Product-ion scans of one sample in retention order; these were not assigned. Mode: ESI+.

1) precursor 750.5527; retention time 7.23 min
ProductMz | abundance
:--- | :---
574.514 | 33
575.519 | 12
576.522 | 2
616.526 | 1
750.552 | 100

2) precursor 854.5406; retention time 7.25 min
ProductMz | abundance
:--- | :---
754.524 | 2
772.534 | 100
773.536 | 47
774.540 | 10
775.546 | 2
798.544 | 2
799.562 | 3

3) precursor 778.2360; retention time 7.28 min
ProductMz | abundance
:--- | :---
223.039 | 3
299.043 | 4
355.057 | 9
356.058 | 3
359.016 | 3
371.092 | 2
429.079 | 2
600.531 | 25
601.535 | 9
602.540 | 2
774.543 | 7
775.542 | 3
776.569 | 100

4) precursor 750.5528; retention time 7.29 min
ProductMz | abundance
:--- | :---
88.065 | 1
254.226 | 1
306.302 | 2
324.311 | 4
342.322 | 1
550.476 | 1
556.505 | 1
560.538 | 10
561.544 | 2
574.516 | 29
575.519 | 12
576.521 | 3
578.550 | 3
616.536 | 1
750.553 | 100

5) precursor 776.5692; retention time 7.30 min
ProductMz | abundance
:--- | :---
223.040 | 1
284.992 | 1
299.044 | 3
300.046 | 1
355.056 | 7
356.057 | 2
357.053 | 1
359.018 | 3
371.090 | 3
372.093 | 1
430.084 | 1
550.476 | 1
577.504 | 1
579.555 | 1
600.531 | 27
601.536 | 12
602.540 | 2
755.528 | 2
772.537 | 6
773.539 | 32
774.541 | 11
776.570 | 100

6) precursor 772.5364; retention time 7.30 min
ProductMz | abundance
:--- | :---
220.978 | 1
223.038 | 1
272.244 | 1
284.997 | 1
299.045 | 2
306.296 | 1
324.314 | 1
355.060 | 4
359.015 | 1
371.094 | 2
550.477 | 3
551.485 | 1
576.503 | 1
578.549 | 3
579.555 | 1
596.558 | 1
600.534 | 19
601.536 | 6
712.509 | 1
754.525 | 3
755.531 | 2
772.536 | 100

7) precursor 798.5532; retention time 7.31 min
ProductMz | abundance
:--- | :---
184.862 | 1
186.965 | 1
211.066 | 1
268.979 | 1
324.213 | 1
550.469 | 2
576.497 | 4
577.497 | 1
600.539 | 1
618.542 | 2
619.547 | 2
620.557 | 1
737.575 | 1
738.526 | 1
780.542 | 2
781.557 | 1
782.540 | 1
794.579 | 3
795.436 | 1
795.580 | 12
796.583 | 6
798.552 | 100

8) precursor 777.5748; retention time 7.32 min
ProductMz | abundance
:--- | :---
223.039 | 8
225.022 | 3
284.995 | 4
299.047 | 12
300.048 | 4
355.058 | 24
356.061 | 5
357.064 | 5
359.020 | 8
360.020 | 3
371.089 | 6
429.081 | 4
550.475 | 5
576.497 | 9
577.500 | 4
600.533 | 80
601.537 | 32
602.538 | 5
773.542 | 12
774.542 | 34
775.548 | 9
777.573 | 100

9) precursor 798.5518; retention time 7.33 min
ProductMz | abundance
:--- | :---
104.950 | 3
184.860 | 4
186.966 | 5
195.069 | 1
220.978 | 1
244.932 | 2
255.097 | 2
268.975 | 3
341.152 | 1
550.484 | 2
576.492 | 11
577.503 | 4
598.476 | 1
618.544 | 2
619.545 | 6
780.539 | 2
794.584 | 6
795.379 | 1
795.447 | 2
795.586 | 21
796.587 | 8
798.552 | 100

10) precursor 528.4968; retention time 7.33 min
ProductMz | abundance
:--- | :---
83.036 | 5
95.043 | 8
104.948 | 6
123.002 | 8
123.076 | 7
184.858 | 12
193.054 | 5
244.206 | 28
249.237 | 5
254.264 | 9
266.265 | 84
267.269 | 10
282.259 | 7
284.277 | 86
285.280 | 14
286.285 | 5
365.134 | 7
492.470 | 19
493.477 | 8
510.485 | 100
511.480 | 30
525.280 | 8

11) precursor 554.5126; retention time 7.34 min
ProductMz | abundance
:--- | :---
95.041 | 7
111.074 | 4
135.080 | 7
184.860 | 5
191.154 | 5
244.205 | 28
245.211 | 5
266.265 | 4
292.283 | 76
293.287 | 19
310.295 | 98
311.298 | 26
328.308 | 5
518.493 | 13
519.504 | 7
536.501 | 100
537.507 | 52
538.510 | 12
551.630 | 73
552.367 | 5
552.636 | 25
554.515 | 5

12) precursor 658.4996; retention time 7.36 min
ProductMz | abundance
:--- | :---
104.949 | 2
372.274 | 4
576.495 | 100
577.499 | 36
578.502 | 10
598.477 | 11
599.485 | 4

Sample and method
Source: Xenorhabdus hominickii
Acquired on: impact HD
Run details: setting: growth temperature 30 C; medium: DSMZ medium 1; strain: DSM 17903; extract: water
Project: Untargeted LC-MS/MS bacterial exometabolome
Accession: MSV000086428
